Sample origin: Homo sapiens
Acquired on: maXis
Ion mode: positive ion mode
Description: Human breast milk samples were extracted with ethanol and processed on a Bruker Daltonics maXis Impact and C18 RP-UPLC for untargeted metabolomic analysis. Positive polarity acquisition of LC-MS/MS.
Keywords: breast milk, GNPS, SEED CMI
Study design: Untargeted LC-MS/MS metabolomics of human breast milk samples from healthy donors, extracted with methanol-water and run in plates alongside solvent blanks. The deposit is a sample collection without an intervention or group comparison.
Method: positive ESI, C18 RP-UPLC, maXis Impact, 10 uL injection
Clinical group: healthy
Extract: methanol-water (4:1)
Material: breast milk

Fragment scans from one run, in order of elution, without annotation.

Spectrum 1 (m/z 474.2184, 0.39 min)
mz[85.029] = 3
mz[86.097] = 49
mz[87.107] = 2
mz[91.041] = 5
mz[91.062] = 2
mz[97.034] = 3
mz[99.046] = 2
mz[127.038] = 7
mz[128.044] = 2
mz[130.048] = 2
mz[132.077] = 5
mz[132.102] = 100
mz[133.105] = 4
mz[134.046] = 2
mz[145.049] = 10
mz[163.058] = 7
mz[225.085] = 2
mz[294.099] = 2

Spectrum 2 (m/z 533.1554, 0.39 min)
mz[182.033] = 17
mz[191.040] = 42
mz[200.043] = 28
mz[242.055] = 4
mz[261.030] = 7
mz[263.059] = 32
mz[272.064] = 39
mz[273.065] = 4
mz[279.040] = 14
mz[281.070] = 24
mz[321.048] = 17
mz[332.086] = 4
mz[344.088] = 17
mz[353.091] = 42
mz[354.092] = 5
mz[362.096] = 100
mz[363.059] = 5
mz[363.096] = 6

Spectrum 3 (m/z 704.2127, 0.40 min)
mz[127.039] = 1
mz[145.050] = 5
mz[163.060] = 15
mz[164.064] = 1
mz[204.086] = 3
mz[263.059] = 1
mz[272.063] = 3
mz[281.071] = 2
mz[325.112] = 7
mz[343.123] = 2
mz[353.093] = 5
mz[362.096] = 34
mz[363.099] = 3
mz[365.105] = 100
mz[366.109] = 6

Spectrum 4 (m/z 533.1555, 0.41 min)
mz[170.037] = 4
mz[182.033] = 21
mz[191.039] = 52
mz[200.044] = 26
mz[242.055] = 5
mz[261.030] = 7
mz[263.060] = 25
mz[272.065] = 48
mz[273.067] = 4
mz[279.038] = 16
mz[281.070] = 30
mz[321.048] = 14
mz[323.078] = 6
mz[344.087] = 12
mz[353.090] = 47
mz[362.097] = 100
mz[363.098] = 8
mz[381.069] = 5

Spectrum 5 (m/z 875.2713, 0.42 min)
mz[281.069] = 1
mz[353.096] = 4
mz[362.096] = 100
mz[363.100] = 9
mz[364.094] = 3
mz[533.154] = 15
mz[533.655] = 5
mz[534.162] = 1

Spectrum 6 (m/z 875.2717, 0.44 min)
mz[281.067] = 1
mz[353.091] = 4
mz[362.096] = 100
mz[363.100] = 8
mz[533.155] = 13
mz[533.658] = 6
mz[534.149] = 2

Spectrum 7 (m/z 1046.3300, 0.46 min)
mz[163.060] = 7
mz[204.085] = 2
mz[325.115] = 7
mz[343.125] = 5
mz[344.123] = 1
mz[353.097] = 2
mz[360.154] = 2
mz[362.097] = 100
mz[363.096] = 7
mz[364.094] = 2
mz[365.106] = 15
mz[366.138] = 2
mz[533.153] = 43
mz[533.655] = 16
mz[534.158] = 6
mz[534.659] = 3
mz[704.209] = 3

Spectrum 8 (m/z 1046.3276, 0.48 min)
mz[163.060] = 3
mz[204.084] = 2
mz[325.113] = 8
mz[343.126] = 4
mz[353.096] = 2
mz[360.145] = 2
mz[362.096] = 100
mz[363.099] = 7
mz[364.099] = 3
mz[365.106] = 17
mz[366.138] = 2
mz[533.155] = 34
mz[533.654] = 9
mz[534.158] = 4
mz[534.654] = 3
mz[702.224] = 1

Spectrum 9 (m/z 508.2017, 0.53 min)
mz[91.037] = 2
mz[104.061] = 1
mz[120.081] = 100
mz[121.083] = 10
mz[128.042] = 1
mz[131.048] = 2
mz[145.049] = 2
mz[149.059] = 6
mz[163.058] = 4
mz[166.086] = 90
mz[167.088] = 7
mz[201.002] = 1
mz[207.039] = 1
mz[245.940] = 2
mz[273.104] = 2
mz[279.036] = 2
mz[337.088] = 2
mz[365.102] = 8

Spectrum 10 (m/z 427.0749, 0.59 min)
mz[116.984] = 7
mz[127.048] = 8
mz[143.003] = 19
mz[158.996] = 14
mz[161.014] = 18
mz[170.999] = 23
mz[189.006] = 15
mz[194.998] = 10
mz[201.007] = 22
mz[207.019] = 8
mz[219.016] = 12
mz[237.023] = 17
mz[261.029] = 74
mz[262.990] = 8
mz[279.038] = 100
mz[280.040] = 9
mz[321.053] = 7
mz[349.062] = 7

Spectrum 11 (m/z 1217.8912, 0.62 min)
mz[204.090] = 6
mz[325.112] = 9
mz[343.122] = 5
mz[360.146] = 11
mz[362.097] = 100
mz[363.097] = 11
mz[364.095] = 9
mz[365.105] = 30
mz[366.141] = 14
mz[512.191] = 7
mz[533.156] = 82
mz[533.654] = 30
mz[534.158] = 18
mz[535.164] = 7
mz[704.215] = 8
mz[707.215] = 4
mz[876.300] = 20
mz[877.303] = 9

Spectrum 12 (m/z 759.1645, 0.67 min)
mz[145.048] = 10
mz[261.028] = 21
mz[279.040] = 54
mz[297.050] = 7
mz[321.052] = 46
mz[338.036] = 8
mz[353.089] = 7
mz[393.065] = 8
mz[417.046] = 47
mz[418.048] = 9
mz[419.044] = 18
mz[435.058] = 33
mz[436.065] = 7
mz[437.057] = 13
mz[483.104] = 100
mz[484.106] = 13
mz[603.144] = 61
mz[604.142] = 8

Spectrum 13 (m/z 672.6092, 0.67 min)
mz[182.035] = 22
mz[191.034] = 16
mz[200.043] = 15
mz[242.056] = 12
mz[248.060] = 8
mz[264.072] = 8
mz[272.067] = 40
mz[279.061] = 8
mz[281.072] = 24
mz[321.049] = 17
mz[344.088] = 11
mz[353.088] = 32
mz[354.088] = 12
mz[362.096] = 100
mz[363.103] = 10
mz[365.105] = 10
mz[381.075] = 11
mz[622.028] = 10

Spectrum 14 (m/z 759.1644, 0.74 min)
mz[261.030] = 21
mz[279.037] = 40
mz[282.036] = 8
mz[321.048] = 52
mz[322.052] = 8
mz[381.061] = 10
mz[393.071] = 12
mz[409.018] = 8
mz[417.051] = 16
mz[420.046] = 8
mz[435.055] = 25
mz[437.055] = 8
mz[451.077] = 8
mz[483.101] = 100
mz[543.134] = 16
mz[544.130] = 10
mz[603.149] = 38
mz[604.156] = 19

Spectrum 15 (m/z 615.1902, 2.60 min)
mz[206.047] = 4
mz[244.101] = 3
mz[279.087] = 5
mz[301.076] = 15
mz[307.089] = 4
mz[335.172] = 3
mz[337.104] = 100
mz[338.106] = 15
mz[339.111] = 5
mz[365.023] = 3
mz[371.063] = 4
mz[377.000] = 3
mz[384.453] = 3
mz[451.532] = 3
mz[483.005] = 3
mz[524.903] = 3
mz[600.321] = 3
mz[611.126] = 3

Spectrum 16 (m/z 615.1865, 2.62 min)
mz[250.972] = 4
mz[301.076] = 36
mz[302.078] = 7
mz[307.081] = 5
mz[337.105] = 100
mz[338.107] = 24
mz[340.100] = 4
mz[350.154] = 4
mz[409.477] = 5
mz[416.873] = 5
mz[430.396] = 4
mz[441.508] = 4
mz[452.010] = 5
mz[472.984] = 5
mz[478.904] = 4
mz[523.139] = 7
mz[570.989] = 4
mz[580.030] = 5

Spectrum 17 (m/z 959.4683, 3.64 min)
mz[86.098] = 5
mz[171.110] = 6
mz[183.147] = 32
mz[189.122] = 6
mz[211.143] = 51
mz[212.148] = 6
mz[217.087] = 6
mz[286.177] = 100
mz[287.176] = 30
mz[385.249] = 12
mz[660.777] = 5
mz[734.835] = 6
mz[787.851] = 5
mz[858.385] = 9
mz[858.657] = 8
mz[858.896] = 7
mz[863.167] = 6
mz[904.089] = 5

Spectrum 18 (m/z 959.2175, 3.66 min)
mz[86.098] = 7
mz[173.085] = 5
mz[183.148] = 20
mz[184.152] = 8
mz[189.120] = 8
mz[211.145] = 22
mz[212.143] = 9
mz[240.104] = 5
mz[286.174] = 100
mz[287.178] = 16
mz[774.375] = 5
mz[807.684] = 5
mz[825.873] = 5
mz[858.409] = 6
mz[858.878] = 6
mz[863.451] = 6
mz[898.068] = 7
mz[943.955] = 6

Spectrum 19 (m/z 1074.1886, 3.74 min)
mz[183.150] = 20
mz[211.146] = 11
mz[245.098] = 6
mz[286.176] = 100
mz[287.176] = 23
mz[302.174] = 6
mz[385.244] = 7
mz[385.266] = 7
mz[845.401] = 9
mz[846.055] = 8
mz[902.405] = 10
mz[908.070] = 5
mz[940.102] = 7
mz[940.430] = 11
mz[940.754] = 5
mz[979.779] = 6
mz[1039.877] = 5
mz[1070.905] = 6

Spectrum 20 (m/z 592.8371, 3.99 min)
mz[115.085] = 16
mz[120.082] = 24
mz[129.102] = 23
mz[171.115] = 17
mz[197.105] = 28
mz[197.127] = 19
mz[198.123] = 35
mz[199.111] = 20
mz[217.131] = 52
mz[226.119] = 100
mz[244.166] = 49
mz[339.199] = 30
mz[341.150] = 24
mz[416.238] = 17
mz[444.241] = 32
mz[475.781] = 17
mz[507.225] = 29
mz[582.362] = 29

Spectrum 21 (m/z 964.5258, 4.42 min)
mz[198.124] = 22
mz[226.119] = 100
mz[229.159] = 17
mz[328.166] = 38
mz[339.200] = 24
mz[341.147] = 26
mz[441.267] = 24
mz[454.267] = 54
mz[455.269] = 21
mz[507.216] = 35
mz[656.387] = 17
mz[845.414] = 22
mz[851.455] = 18
mz[906.989] = 49
mz[907.492] = 24
mz[907.984] = 27
mz[960.490] = 21
mz[964.519] = 40

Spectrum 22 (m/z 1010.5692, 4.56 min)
mz[169.133] = 79
mz[183.151] = 58
mz[197.129] = 84
mz[205.119] = 77
mz[230.115] = 57
mz[280.165] = 75
mz[325.188] = 92
mz[396.225] = 100
mz[408.221] = 42
mz[415.252] = 42
mz[426.230] = 58
mz[509.304] = 67
mz[572.327] = 71
mz[572.829] = 56
mz[622.393] = 52
mz[666.357] = 52
mz[729.406] = 51
mz[862.477] = 74

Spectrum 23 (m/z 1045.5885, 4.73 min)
mz[136.076] = 23
mz[169.134] = 25
mz[183.151] = 43
mz[211.146] = 30
mz[217.133] = 32
mz[226.120] = 100
mz[245.129] = 52
mz[261.122] = 37
mz[268.163] = 28
mz[318.139] = 23
mz[332.165] = 28
mz[367.231] = 39
mz[410.239] = 64
mz[453.247] = 26
mz[473.240] = 28
mz[480.324] = 24
mz[578.297] = 29
mz[889.543] = 22

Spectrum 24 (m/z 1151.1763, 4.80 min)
mz[183.148] = 38
mz[211.144] = 85
mz[226.118] = 100
mz[244.165] = 38
mz[245.129] = 35
mz[268.163] = 46
mz[318.142] = 29
mz[340.160] = 34
mz[367.235] = 31
mz[410.240] = 45
mz[453.246] = 54
mz[465.210] = 37
mz[473.237] = 53
mz[566.326] = 28
mz[584.304] = 46
mz[584.815] = 31
mz[776.462] = 40
mz[889.552] = 34

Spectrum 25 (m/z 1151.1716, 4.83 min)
mz[183.149] = 52
mz[211.144] = 74
mz[226.118] = 100
mz[245.129] = 33
mz[268.165] = 37
mz[318.146] = 35
mz[324.229] = 26
mz[340.162] = 43
mz[410.239] = 51
mz[453.245] = 31
mz[473.237] = 39
mz[566.329] = 38
mz[578.301] = 36
mz[584.310] = 44
mz[584.808] = 34
mz[677.397] = 35
mz[683.376] = 30
mz[942.497] = 29

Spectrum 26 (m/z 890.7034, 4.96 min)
mz[110.072] = 17
mz[129.100] = 32
mz[169.133] = 32
mz[183.149] = 41
mz[198.124] = 21
mz[200.139] = 17
mz[211.143] = 45
mz[226.118] = 100
mz[226.156] = 22
mz[227.123] = 25
mz[245.130] = 45
mz[309.154] = 21
mz[323.169] = 38
mz[327.162] = 18
mz[387.202] = 19
mz[436.262] = 20
mz[507.224] = 30
mz[863.474] = 17

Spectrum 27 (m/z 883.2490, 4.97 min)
mz[110.071] = 24
mz[129.102] = 19
mz[136.078] = 19
mz[183.147] = 36
mz[198.127] = 18
mz[211.147] = 31
mz[212.142] = 20
mz[217.136] = 18
mz[226.118] = 100
mz[233.128] = 15
mz[322.176] = 16
mz[325.184] = 20
mz[339.200] = 14
mz[354.178] = 20
mz[436.250] = 28
mz[453.248] = 14
mz[507.225] = 20
mz[624.371] = 27

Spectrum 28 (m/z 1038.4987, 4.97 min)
mz[110.070] = 19
mz[183.150] = 35
mz[211.145] = 35
mz[217.133] = 16
mz[226.118] = 100
mz[323.170] = 21
mz[340.169] = 15
mz[366.143] = 21
mz[367.241] = 14
mz[410.247] = 14
mz[436.257] = 22
mz[440.250] = 15
mz[470.252] = 15
mz[511.292] = 16
mz[624.364] = 18
mz[697.368] = 18
mz[698.374] = 18
mz[946.550] = 18

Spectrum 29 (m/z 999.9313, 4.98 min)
mz[110.073] = 11
mz[115.087] = 12
mz[136.077] = 12
mz[169.095] = 14
mz[183.151] = 36
mz[198.123] = 15
mz[211.143] = 30
mz[217.134] = 16
mz[226.119] = 100
mz[245.126] = 12
mz[309.157] = 13
mz[323.174] = 13
mz[422.243] = 13
mz[436.253] = 25
mz[453.238] = 17
mz[507.220] = 12
mz[598.296] = 11
mz[624.365] = 16

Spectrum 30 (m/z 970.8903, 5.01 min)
mz[115.087] = 15
mz[136.075] = 15
mz[183.149] = 66
mz[198.124] = 18
mz[211.143] = 61
mz[212.148] = 15
mz[226.119] = 100
mz[226.155] = 21
mz[280.163] = 15
mz[323.169] = 27
mz[327.167] = 17
mz[354.177] = 28
mz[436.252] = 27
mz[453.242] = 29
mz[507.225] = 14
mz[511.287] = 23
mz[598.310] = 15
mz[624.371] = 25

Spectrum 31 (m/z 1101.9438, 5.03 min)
mz[183.149] = 60
mz[198.123] = 32
mz[211.144] = 35
mz[226.118] = 100
mz[323.171] = 21
mz[325.189] = 17
mz[354.175] = 19
mz[388.163] = 16
mz[436.255] = 35
mz[453.246] = 25
mz[470.240] = 17
mz[511.284] = 40
mz[598.294] = 20
mz[624.371] = 26
mz[663.390] = 18
mz[697.369] = 24
mz[862.475] = 21
mz[1059.620] = 29

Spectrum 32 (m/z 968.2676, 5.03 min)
mz[115.085] = 17
mz[183.149] = 56
mz[198.124] = 14
mz[211.143] = 48
mz[226.118] = 100
mz[226.150] = 18
mz[245.128] = 19
mz[323.170] = 29
mz[325.187] = 18
mz[339.202] = 17
mz[354.176] = 22
mz[436.254] = 23
mz[453.251] = 14
mz[470.249] = 14
mz[511.288] = 23
mz[598.302] = 14
mz[624.368] = 24
mz[697.370] = 16

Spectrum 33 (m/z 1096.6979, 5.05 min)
mz[110.073] = 22
mz[183.149] = 58
mz[197.126] = 22
mz[198.124] = 35
mz[211.145] = 58
mz[226.118] = 100
mz[226.152] = 26
mz[227.120] = 18
mz[323.171] = 47
mz[354.176] = 18
mz[436.254] = 40
mz[470.245] = 26
mz[507.223] = 19
mz[533.311] = 19
mz[598.306] = 23
mz[624.369] = 18
mz[625.371] = 21
mz[946.538] = 20

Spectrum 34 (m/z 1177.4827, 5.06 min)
mz[183.149] = 19
mz[198.124] = 10
mz[211.143] = 18
mz[226.119] = 100
mz[227.119] = 17
mz[323.169] = 14
mz[341.181] = 67
mz[342.183] = 23
mz[408.257] = 10
mz[436.254] = 28
mz[511.284] = 13
mz[598.298] = 10
mz[624.372] = 14
mz[640.368] = 13
mz[697.370] = 9
mz[887.471] = 11
mz[905.485] = 14
mz[1059.615] = 15

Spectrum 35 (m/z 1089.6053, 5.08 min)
mz[115.086] = 22
mz[183.150] = 45
mz[197.128] = 19
mz[198.121] = 27
mz[200.135] = 20
mz[211.143] = 41
mz[226.119] = 100
mz[245.127] = 18
mz[268.161] = 18
mz[354.172] = 18
mz[367.233] = 26
mz[410.237] = 21
mz[436.257] = 31
mz[453.241] = 28
mz[470.239] = 19
mz[473.239] = 18
mz[507.218] = 23
mz[511.291] = 23

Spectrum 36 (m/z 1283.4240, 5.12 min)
mz[129.100] = 21
mz[183.149] = 50
mz[211.142] = 45
mz[226.119] = 100
mz[226.148] = 25
mz[323.169] = 26
mz[327.162] = 22
mz[436.254] = 58
mz[437.261] = 19
mz[470.245] = 20
mz[511.287] = 29
mz[598.301] = 24
mz[1059.621] = 21
mz[1279.811] = 21
mz[1279.903] = 39
mz[1280.069] = 22
mz[1280.266] = 21
mz[1280.337] = 21

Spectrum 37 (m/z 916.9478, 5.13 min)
mz[110.071] = 21
mz[183.148] = 75
mz[198.123] = 28
mz[211.144] = 60
mz[226.119] = 100
mz[226.154] = 23
mz[323.172] = 34
mz[327.165] = 25
mz[354.176] = 33
mz[436.254] = 27
mz[453.241] = 22
mz[470.243] = 24
mz[507.222] = 20
mz[511.283] = 32
mz[624.372] = 31
mz[640.371] = 34
mz[640.881] = 21
mz[697.372] = 22

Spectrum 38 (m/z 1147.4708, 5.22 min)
mz[155.118] = 19
mz[183.148] = 56
mz[198.125] = 27
mz[203.120] = 42
mz[204.121] = 19
mz[211.144] = 64
mz[226.117] = 100
mz[323.168] = 25
mz[325.187] = 23
mz[327.166] = 23
mz[339.206] = 28
mz[436.255] = 60
mz[453.242] = 23
mz[511.292] = 30
mz[836.518] = 19
mz[905.497] = 31
mz[1059.616] = 25
mz[1143.648] = 29

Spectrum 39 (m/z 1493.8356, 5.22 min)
mz[183.148] = 36
mz[211.146] = 48
mz[226.119] = 100
mz[268.129] = 43
mz[286.142] = 54
mz[309.159] = 18
mz[323.174] = 31
mz[381.213] = 27
mz[399.221] = 57
mz[408.252] = 21
mz[436.256] = 56
mz[437.259] = 23
mz[507.221] = 23
mz[511.288] = 43
mz[598.304] = 21
mz[624.365] = 26
mz[1293.039] = 28
mz[1293.376] = 27

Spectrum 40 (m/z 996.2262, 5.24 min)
mz[183.147] = 74
mz[185.093] = 22
mz[198.124] = 22
mz[211.143] = 39
mz[226.119] = 100
mz[227.123] = 19
mz[268.130] = 44
mz[286.139] = 37
mz[323.170] = 36
mz[354.177] = 28
mz[381.213] = 29
mz[399.224] = 30
mz[436.253] = 31
mz[507.222] = 19
mz[511.284] = 24
mz[572.325] = 21
mz[604.325] = 19
mz[624.368] = 48

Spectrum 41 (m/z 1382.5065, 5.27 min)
mz[183.149] = 40
mz[226.118] = 53
mz[268.166] = 54
mz[318.147] = 31
mz[367.234] = 46
mz[410.238] = 69
mz[453.242] = 43
mz[465.212] = 35
mz[566.324] = 73
mz[578.302] = 48
mz[584.305] = 31
mz[682.366] = 39
mz[736.367] = 49
mz[1167.608] = 44
mz[1284.701] = 32
mz[1363.733] = 100
mz[1364.741] = 61
mz[1365.724] = 33

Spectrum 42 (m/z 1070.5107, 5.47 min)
mz[110.073] = 19
mz[183.148] = 32
mz[198.126] = 16
mz[211.144] = 26
mz[226.118] = 100
mz[227.126] = 22
mz[260.106] = 17
mz[282.180] = 15
mz[294.183] = 14
mz[323.170] = 31
mz[339.208] = 16
mz[437.259] = 16
mz[441.269] = 14
mz[507.221] = 16
mz[640.370] = 15
mz[640.887] = 18
mz[697.360] = 24
mz[862.477] = 19

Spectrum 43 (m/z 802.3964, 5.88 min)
mz[133.100] = 6
mz[220.035] = 29
mz[221.039] = 5
mz[250.048] = 5
mz[295.184] = 4
mz[337.274] = 100
mz[338.278] = 23
mz[338.375] = 3
mz[350.141] = 4
mz[381.108] = 4
mz[430.119] = 7
mz[436.867] = 3
mz[437.189] = 4
mz[466.133] = 7
mz[556.303] = 14
mz[587.343] = 4
mz[604.325] = 4
mz[671.005] = 3

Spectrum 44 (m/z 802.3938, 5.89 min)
mz[84.045] = 5
mz[121.100] = 4
mz[137.132] = 8
mz[183.148] = 5
mz[206.109] = 4
mz[211.139] = 5
mz[220.041] = 11
mz[250.055] = 6
mz[268.059] = 14
mz[280.936] = 5
mz[337.272] = 100
mz[338.277] = 15
mz[386.818] = 4
mz[556.305] = 8
mz[584.968] = 5
mz[586.304] = 5
mz[642.895] = 6
mz[705.697] = 4

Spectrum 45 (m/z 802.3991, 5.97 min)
mz[122.060] = 7
mz[134.059] = 6
mz[140.071] = 11
mz[152.070] = 25
mz[170.081] = 12
mz[188.094] = 6
mz[220.038] = 13
mz[294.072] = 12
mz[337.274] = 100
mz[338.278] = 21
mz[538.291] = 21
mz[539.295] = 7
mz[556.302] = 83
mz[557.307] = 24
mz[586.309] = 20
mz[587.315] = 6
mz[604.319] = 8
mz[766.375] = 8

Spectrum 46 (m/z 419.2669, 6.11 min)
mz[211.100] = 9
mz[212.103] = 2
mz[229.112] = 22
mz[230.114] = 1
mz[247.121] = 57
mz[248.127] = 4
mz[265.132] = 100
mz[266.135] = 11
mz[267.138] = 2
mz[283.143] = 10
mz[284.145] = 2
mz[419.266] = 4

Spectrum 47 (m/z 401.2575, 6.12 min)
mz[123.014] = 1
mz[167.020] = 1
mz[211.101] = 13
mz[229.113] = 12
mz[230.114] = 2
mz[231.143] = 2
mz[237.020] = 1
mz[247.122] = 68
mz[248.127] = 3
mz[249.154] = 10
mz[250.152] = 1
mz[265.132] = 100
mz[266.136] = 9
mz[267.137] = 3
mz[283.143] = 11
mz[284.149] = 2
mz[307.148] = 1
mz[385.279] = 2

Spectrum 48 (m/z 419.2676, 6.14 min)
mz[86.976] = 1
mz[149.010] = 1
mz[211.100] = 9
mz[212.105] = 3
mz[229.110] = 20
mz[230.111] = 1
mz[247.121] = 57
mz[248.127] = 1
mz[265.094] = 1
mz[265.132] = 100
mz[265.217] = 1
mz[266.135] = 7
mz[267.135] = 4
mz[283.144] = 11
mz[288.146] = 1
mz[341.068] = 1
mz[401.255] = 2
mz[419.271] = 2

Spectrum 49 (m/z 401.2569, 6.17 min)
mz[167.008] = 5
mz[167.028] = 5
mz[173.014] = 6
mz[192.987] = 4
mz[214.993] = 4
mz[227.098] = 4
mz[229.114] = 15
mz[238.928] = 4
mz[242.948] = 5
mz[246.990] = 5
mz[247.120] = 77
mz[249.154] = 7
mz[265.132] = 100
mz[266.137] = 12
mz[275.072] = 4
mz[283.144] = 8
mz[337.195] = 5
mz[373.049] = 4

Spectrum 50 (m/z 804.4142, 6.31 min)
mz[122.060] = 7
mz[140.070] = 12
mz[152.071] = 8
mz[188.091] = 8
mz[220.035] = 16
mz[276.065] = 6
mz[294.073] = 19
mz[339.288] = 89
mz[340.289] = 27
mz[341.285] = 6
mz[368.154] = 6
mz[540.307] = 22
mz[558.320] = 100
mz[559.324] = 21
mz[588.330] = 15
mz[589.332] = 7
mz[606.335] = 11
mz[607.342] = 8

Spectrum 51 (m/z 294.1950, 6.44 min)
mz[75.009] = 6
mz[86.100] = 6
mz[95.087] = 7
mz[98.976] = 8
mz[109.098] = 7
mz[112.028] = 11
mz[112.991] = 10
mz[131.001] = 14
mz[135.001] = 8
mz[149.013] = 30
mz[150.013] = 7
mz[167.023] = 32
mz[223.051] = 18
mz[239.133] = 16
mz[257.140] = 20
mz[275.153] = 100
mz[275.258] = 5
mz[276.155] = 11

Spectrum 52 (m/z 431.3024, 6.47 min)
mz[112.027] = 16
mz[131.003] = 40
mz[149.012] = 35
mz[167.024] = 53
mz[183.174] = 12
mz[203.111] = 50
mz[223.048] = 100
mz[239.131] = 26
mz[257.141] = 22
mz[275.152] = 98
mz[276.158] = 10
mz[293.167] = 38
mz[294.169] = 13
mz[294.193] = 19
mz[331.180] = 77
mz[332.182] = 8
mz[349.188] = 80
mz[350.195] = 12

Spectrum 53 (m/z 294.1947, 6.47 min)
mz[89.059] = 7
mz[94.018] = 7
mz[95.097] = 8
mz[109.100] = 11
mz[112.028] = 7
mz[131.002] = 69
mz[149.012] = 31
mz[153.008] = 9
mz[165.042] = 7
mz[167.022] = 49
mz[185.033] = 8
mz[223.052] = 25
mz[239.132] = 23
mz[257.143] = 36
mz[257.209] = 17
mz[258.145] = 8
mz[275.152] = 100
mz[276.159] = 23

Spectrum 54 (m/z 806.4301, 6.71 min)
mz[152.069] = 16
mz[184.073] = 6
mz[207.116] = 6
mz[207.995] = 8
mz[220.035] = 23
mz[294.075] = 9
mz[341.306] = 100
mz[342.310] = 19
mz[343.304] = 6
mz[350.151] = 8
mz[542.322] = 19
mz[560.336] = 78
mz[561.336] = 27
mz[562.336] = 7
mz[566.269] = 6
mz[590.350] = 8
mz[608.356] = 8
mz[770.403] = 8

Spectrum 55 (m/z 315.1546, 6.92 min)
mz[108.958] = 7
mz[132.955] = 5
mz[149.021] = 5
mz[165.038] = 5
mz[173.010] = 5
mz[211.205] = 5
mz[219.163] = 5
mz[239.132] = 6
mz[253.101] = 5
mz[255.238] = 7
mz[257.139] = 30
mz[269.086] = 6
mz[271.097] = 6
mz[275.154] = 100
mz[276.161] = 17
mz[293.165] = 45
mz[295.165] = 6
mz[309.136] = 6

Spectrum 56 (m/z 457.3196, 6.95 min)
mz[239.132] = 14
mz[240.135] = 2
mz[257.143] = 19
mz[258.147] = 2
mz[275.153] = 100
mz[276.156] = 11
mz[277.184] = 5
mz[293.163] = 38
mz[294.167] = 6
mz[311.172] = 5
mz[312.174] = 1

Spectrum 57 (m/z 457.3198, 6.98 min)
mz[239.131] = 18
mz[240.135] = 3
mz[241.136] = 1
mz[257.142] = 20
mz[258.149] = 3
mz[275.152] = 100
mz[275.329] = 1
mz[276.157] = 10
mz[277.184] = 6
mz[278.184] = 1
mz[293.163] = 49
mz[294.165] = 5
mz[295.174] = 1
mz[298.177] = 1
mz[311.172] = 7
mz[312.181] = 2

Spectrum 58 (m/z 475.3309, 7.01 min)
mz[202.958] = 2
mz[239.131] = 14
mz[255.140] = 2
mz[257.141] = 29
mz[258.146] = 3
mz[259.145] = 2
mz[275.152] = 100
mz[275.325] = 2
mz[276.151] = 9
mz[289.945] = 2
mz[293.165] = 37
mz[294.165] = 12
mz[295.165] = 2
mz[295.196] = 2
mz[307.115] = 3
mz[311.173] = 5
mz[411.023] = 2
mz[457.310] = 2

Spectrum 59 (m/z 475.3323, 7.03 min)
mz[149.091] = 2
mz[224.133] = 3
mz[239.133] = 14
mz[240.134] = 3
mz[245.149] = 4
mz[257.142] = 13
mz[258.142] = 7
mz[275.151] = 100
mz[276.153] = 11
mz[277.165] = 2
mz[293.163] = 51
mz[294.164] = 10
mz[311.172] = 8
mz[325.107] = 2
mz[439.304] = 3
mz[457.320] = 5
mz[458.327] = 4
mz[459.191] = 2

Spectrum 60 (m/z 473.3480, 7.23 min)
mz[112.027] = 24
mz[131.002] = 20
mz[149.012] = 42
mz[167.023] = 49
mz[217.126] = 66
mz[223.049] = 94
mz[224.054] = 13
mz[267.161] = 22
mz[285.173] = 35
mz[303.184] = 100
mz[304.185] = 22
mz[321.193] = 29
mz[322.226] = 60
mz[322.730] = 14
mz[359.212] = 53
mz[360.211] = 12
mz[377.222] = 64
mz[378.219] = 14

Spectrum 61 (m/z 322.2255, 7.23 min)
mz[92.988] = 4
mz[103.077] = 5
mz[107.084] = 5
mz[109.098] = 6
mz[112.028] = 5
mz[131.001] = 25
mz[149.012] = 23
mz[167.022] = 41
mz[168.023] = 5
mz[223.050] = 13
mz[224.046] = 7
mz[229.215] = 6
mz[267.162] = 11
mz[285.172] = 37
mz[285.243] = 16
mz[301.170] = 6
mz[303.183] = 100
mz[304.186] = 35

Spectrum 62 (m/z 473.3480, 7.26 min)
mz[112.025] = 26
mz[131.002] = 16
mz[149.011] = 27
mz[167.025] = 29
mz[217.128] = 39
mz[223.051] = 98
mz[267.160] = 28
mz[285.173] = 42
mz[303.184] = 100
mz[304.183] = 19
mz[321.192] = 28
mz[322.222] = 40
mz[322.724] = 19
mz[359.212] = 34
mz[360.217] = 13
mz[377.219] = 42
mz[378.222] = 14
mz[473.345] = 40

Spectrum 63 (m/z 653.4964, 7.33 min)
mz[194.119] = 2
mz[195.087] = 2
mz[230.136] = 3
mz[242.098] = 2
mz[311.185] = 3
mz[325.175] = 2
mz[325.235] = 100
mz[326.238] = 17
mz[335.236] = 8
mz[335.737] = 2
mz[337.102] = 2
mz[337.234] = 2
mz[348.245] = 2
mz[351.251] = 62
mz[352.252] = 23
mz[353.262] = 3
mz[354.708] = 2
mz[622.033] = 2

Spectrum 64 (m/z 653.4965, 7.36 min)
mz[164.935] = 4
mz[184.070] = 6
mz[200.047] = 4
mz[258.057] = 5
mz[265.145] = 3
mz[289.906] = 4
mz[317.187] = 4
mz[325.234] = 100
mz[326.239] = 26
mz[327.237] = 6
mz[335.738] = 3
mz[351.250] = 59
mz[351.361] = 4
mz[352.266] = 9
mz[366.135] = 4
mz[368.227] = 4
mz[371.206] = 4
mz[622.028] = 4

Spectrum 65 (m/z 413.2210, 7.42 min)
mz[117.050] = 5
mz[123.117] = 4
mz[137.065] = 4
mz[152.114] = 4
mz[177.064] = 4
mz[188.945] = 5
mz[212.111] = 5
mz[229.058] = 4
mz[293.181] = 37
mz[294.186] = 4
mz[311.191] = 91
mz[312.196] = 9
mz[313.191] = 7
mz[315.110] = 5
mz[329.198] = 100
mz[330.204] = 5
mz[346.233] = 4
mz[359.058] = 4

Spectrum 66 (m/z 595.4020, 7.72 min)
mz[145.013] = 2
mz[180.962] = 2
mz[250.040] = 2
mz[251.048] = 2
mz[301.198] = 4
mz[303.142] = 3
mz[315.189] = 2
mz[317.179] = 51
mz[318.181] = 5
mz[318.341] = 2
mz[335.189] = 100
mz[336.195] = 16
mz[337.170] = 3
mz[338.322] = 2
mz[353.200] = 3
mz[354.202] = 3
mz[426.812] = 2
mz[502.025] = 3

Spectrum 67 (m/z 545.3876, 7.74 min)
mz[121.105] = 2
mz[127.992] = 3
mz[140.066] = 2
mz[238.214] = 2
mz[283.044] = 4
mz[302.219] = 2
mz[317.179] = 64
mz[318.184] = 11
mz[319.158] = 3
mz[325.211] = 2
mz[335.189] = 100
mz[336.192] = 19
mz[337.204] = 10
mz[430.338] = 2
mz[452.180] = 3
mz[473.282] = 2
mz[494.007] = 3
mz[543.260] = 3

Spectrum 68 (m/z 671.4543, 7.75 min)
mz[102.948] = 5
mz[140.069] = 6
mz[211.024] = 5
mz[261.031] = 5
mz[265.135] = 5
mz[317.179] = 63
mz[318.182] = 10
mz[319.195] = 21
mz[335.190] = 100
mz[336.197] = 18
mz[337.205] = 47
mz[338.212] = 18
mz[338.245] = 5
mz[355.216] = 39
mz[363.303] = 6
mz[393.228] = 15
mz[617.396] = 5
mz[671.455] = 7

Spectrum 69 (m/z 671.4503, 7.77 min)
mz[205.012] = 5
mz[278.022] = 5
mz[296.103] = 5
mz[317.179] = 59
mz[318.176] = 14
mz[319.203] = 9
mz[320.197] = 9
mz[321.196] = 5
mz[335.190] = 100
mz[336.196] = 14
mz[337.204] = 48
mz[338.206] = 9
mz[355.217] = 16
mz[370.215] = 5
mz[393.230] = 15
mz[589.423] = 5
mz[600.723] = 5
mz[671.458] = 5

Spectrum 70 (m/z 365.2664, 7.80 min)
mz[99.043] = 5
mz[138.057] = 7
mz[145.017] = 9
mz[165.010] = 5
mz[177.003] = 7
mz[181.054] = 5
mz[189.001] = 10
mz[193.009] = 5
mz[277.089] = 6
mz[281.121] = 10
mz[284.120] = 6
mz[299.126] = 5
mz[309.278] = 100
mz[317.177] = 6
mz[318.177] = 8
mz[336.199] = 8
mz[337.165] = 6
mz[339.162] = 7

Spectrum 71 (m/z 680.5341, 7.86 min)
mz[112.028] = 4
mz[121.033] = 1
mz[223.048] = 5
mz[231.142] = 22
mz[313.206] = 1
mz[331.216] = 2
mz[350.258] = 28
mz[350.759] = 12
mz[351.258] = 3
mz[353.266] = 100
mz[354.269] = 8
mz[387.242] = 4
mz[405.253] = 2

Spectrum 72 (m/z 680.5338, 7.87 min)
mz[112.028] = 5
mz[223.048] = 5
mz[231.142] = 17
mz[331.214] = 2
mz[350.257] = 23
mz[350.758] = 8
mz[351.262] = 3
mz[353.266] = 100
mz[354.269] = 8
mz[387.241] = 3
mz[405.252] = 1

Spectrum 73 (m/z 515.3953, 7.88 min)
mz[112.029] = 46
mz[121.032] = 17
mz[131.003] = 9
mz[149.008] = 17
mz[167.025] = 18
mz[223.048] = 100
mz[224.051] = 12
mz[231.143] = 64
mz[232.146] = 8
mz[313.203] = 34
mz[331.216] = 68
mz[332.219] = 9
mz[349.229] = 8
mz[350.258] = 23
mz[350.763] = 19
mz[387.242] = 23
mz[405.251] = 19
mz[406.254] = 9

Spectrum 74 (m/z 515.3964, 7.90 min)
mz[109.104] = 13
mz[112.028] = 23
mz[131.002] = 39
mz[149.012] = 13
mz[167.029] = 10
mz[168.024] = 10
mz[203.036] = 6
mz[212.132] = 6
mz[223.048] = 100
mz[231.142] = 55
mz[295.194] = 18
mz[313.204] = 28
mz[331.219] = 62
mz[349.223] = 7
mz[350.258] = 38
mz[350.759] = 11
mz[387.243] = 24
mz[405.252] = 29
